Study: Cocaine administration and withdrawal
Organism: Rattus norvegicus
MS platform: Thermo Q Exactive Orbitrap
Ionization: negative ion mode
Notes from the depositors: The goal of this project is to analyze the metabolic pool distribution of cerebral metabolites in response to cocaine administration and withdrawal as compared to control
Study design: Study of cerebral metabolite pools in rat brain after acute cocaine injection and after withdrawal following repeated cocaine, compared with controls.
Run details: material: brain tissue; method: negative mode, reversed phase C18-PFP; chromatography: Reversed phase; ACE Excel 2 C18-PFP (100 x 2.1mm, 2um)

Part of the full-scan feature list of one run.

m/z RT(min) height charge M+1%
801.4 6.20 1.5e4 - -
815.5 6.20 1.4e4 - -
917.0 6.20 1.3e4 - -
901.5 6.20 1.2e4 - -
671.3 6.20 1.2e4 - -
759.0 6.20 1.1e4 - -
339.4 6.20 9.9e3 - -
404.4 6.20 9.2e3 - -
854.5 6.20 9.0e3 - -
727.7 6.20 7.9e3 - -
945.3 6.20 7.6e3 - -
993.9 6.20 7.5e3 - -
921.8 6.20 7.4e3 1 84
507.4 6.20 7.2e3 - -
912.5 6.20 6.7e3 - -
784.4 6.20 6.6e3 - -
768.7 6.20 6.3e3 - -
639.3 6.20 6.3e3 - -
839.9 6.21 2.6e4 1 59
688.6 6.21 1.8e4 - -
522.5 6.21 1.8e4 - -
878.2 6.21 1.7e4 - -
184.1 6.21 1.5e4 - -
939.9 6.21 1.5e4 - -
661.8 6.21 1.4e4 - -
897.2 6.21 1.1e4 - -
755.5 6.21 8.0e3 - -
392.5 6.21 7.7e3 - -
753.5 6.21 7.0e3 - -
322.4 6.21 6.6e3 - -
770.8 6.21 6.4e3 - -
596.0 6.21 6.0e3 - -
286.4 6.21 5.9e3 - -
757.6 6.21 5.7e3 - -
765.3 6.21 5.7e3 - -
949.9 6.22 3.1e4 - -
928.8 6.22 3.0e4 - -
441.3 6.22 2.7e4 1 41
882.1 6.22 2.6e4 - -
891.3 6.22 2.5e4 - -
715.7 6.22 2.0e4 - -
702.6 6.22 2.0e4 1 54
964.1 6.22 1.5e4 - -
786.1 6.22 1.2e4 1 50
721.6 6.22 1.1e4 1 70
966.1 6.22 9.9e3 1 92
655.4 6.22 9.8e3 - -
888.4 6.22 9.0e3 - -
996.3 6.22 8.4e3 - -
992.0 6.22 8.4e3 - -
812.1 6.22 8.3e3 - -
673.5 6.22 8.1e3 - -
629.3 6.22 7.9e3 - -
969.3 6.22 7.4e3 - -
679.8 6.22 7.0e3 - -
633.6 6.22 6.7e3 - -
397.3 6.22 6.6e3 - -
360.4 6.22 5.6e3 - -
557.4 6.22 5.6e3 - -
826.2 6.23 3.9e4 1 50
750.5 6.23 3.6e4 1 60
903.5 6.23 2.9e4 - -
816.3 6.23 2.6e4 - -
906.6 6.23 2.2e4 - -
649.0 6.23 1.7e4 - -
425.4 6.23 1.6e4 1 40
951.7 6.23 1.5e4 - -
792.5 6.23 1.4e4 - -
930.7 6.23 1.3e4 1 89
932.2 6.23 1.1e4 - -
974.2 6.23 1.1e4 1 87
700.6 6.23 1.1e4 - -
813.7 6.23 1.0e4 - -
942.9 6.23 9.5e3 - -
712.7 6.23 8.7e3 1 62
684.2 6.23 8.2e3 - -
799.3 6.23 7.2e3 - -
670.6 6.23 7.1e3 - -
480.5 6.23 3.0e4 1 51
880.0 6.23 2.6e4 1 46
865.2 6.23 2.1e4 - -
902.5 6.23 1.9e4 - -
861.3 6.23 1.5e4 - -
848.7 6.23 1.3e4 - -
785.7 6.23 1.3e4 1 46
988.4 6.23 1.1e4 - -
966.6 6.23 1.1e4 1 55
971.8 6.23 1.1e4 - -
899.3 6.23 1.0e4 1 85
806.1 6.23 9.1e3 - -
896.6 6.23 9.1e3 - -
960.2 6.23 8.9e3 - -
523.5 6.23 8.6e3 - -
728.6 6.23 8.3e3 - -
264.9 6.23 7.4e3 - -
809.0 6.23 7.3e3 - -
938.8 6.23 7.0e3 - -
936.6 6.23 5.8e3 - -
687.6 6.24 3.5e4 - -
863.4 6.24 3.1e4 - -
536.6 6.24 2.5e4 - -
908.9 6.24 2.2e4 1 73
952.3 6.24 1.9e4 - -
659.0 6.24 1.7e4 - -
398.8 6.24 1.5e4 1 30
355.0 6.24 1.5e4 - -
537.6 6.24 1.5e4 1 42
778.2 6.24 1.3e4 - -
720.6 6.24 1.3e4 - -
946.6 6.24 1.0e4 - -
999.3 6.24 8.8e3 - -
989.0 6.24 8.6e3 - -
371.0 6.24 8.5e3 - -
977.9 6.24 8.1e3 - -
976.1 6.24 7.9e3 - -
794.5 6.24 7.7e3 1 51
962.7 6.24 7.7e3 - -
973.5 6.24 7.6e3 - -
965.3 6.24 7.3e3 - -
811.1 6.24 6.8e3 - -
769.8 6.24 5.6e3 - -
698.6 6.25 2.3e4 - -
334.5 6.25 1.9e4 - -
905.4 6.25 1.5e4 - -
930.1 6.25 1.3e4 1 83
954.8 6.25 8.9e3 - -
953.6 6.25 8.8e3 - -
958.9 6.25 7.1e3 - -
685.0 6.25 7.0e3 - -
398.3 6.25 6.9e3 - -
328.9 6.25 6.3e3 - -
923.7 6.25 6.2e3 - -
842.8 6.25 6.1e3 - -
995.7 6.26 8.2e3 - -
919.0 6.26 8.0e3 - -
984.7 6.26 7.7e3 - -
934.5 6.26 7.4e3 1 66
970.9 6.26 7.1e3 - -
997.5 6.26 6.4e3 - -
198.7 6.26 5.8e3 - -
228.9 6.27 1.6e4 - -
184.9 6.27 1.4e4 - -
948.8 6.27 1.1e4 - -
286.8 6.27 1.0e4 - -
264.7 6.27 1.0e4 - -
911.0 6.27 9.2e3 - -
943.7 6.27 6.7e3 1 95
242.9 6.27 5.9e3 - -
334.8 6.27 2.4e4 - -
440.6 6.27 2.3e4 - -
824.8 6.27 2.1e4 - -
506.9 6.27 2.0e4 - -
272.8 6.27 2.0e4 - -
370.8 6.27 1.7e4 - -
612.9 6.27 1.5e4 1 14
189.0 6.27 1.3e4 - -
167.0 6.27 1.1e4 - -
590.6 6.27 9.6e3 - -
295.0 6.27 7.7e3 - -
220.7 6.27 7.5e3 - -
356.7 6.28 3.3e4 - -
484.6 6.28 3.1e4 1 14
250.7 6.28 1.7e4 - -
378.7 6.28 1.3e4 - -
436.9 6.28 8.7e3 - -
367.9 6.28 8.0e3 - -
454.6 6.28 7.8e3 - -
520.6 6.28 6.0e3 1 48
500.7 6.28 5.8e3 - -
431.8 6.28 5.6e3 - -
145.0 6.29 1.2e4 - -
389.8 6.29 9.6e3 - -
498.7 6.29 6.7e3 - -
416.9 6.29 6.6e3 - -
926.2 6.29 5.5e3 - -
440.0 6.30 1.3e4 - -
101.0 6.30 1.1e4 - -
334.2 6.31 8.9e3 - -
372.9 6.34 5.9e3 - -
266.9 6.34 6.0e3 - -
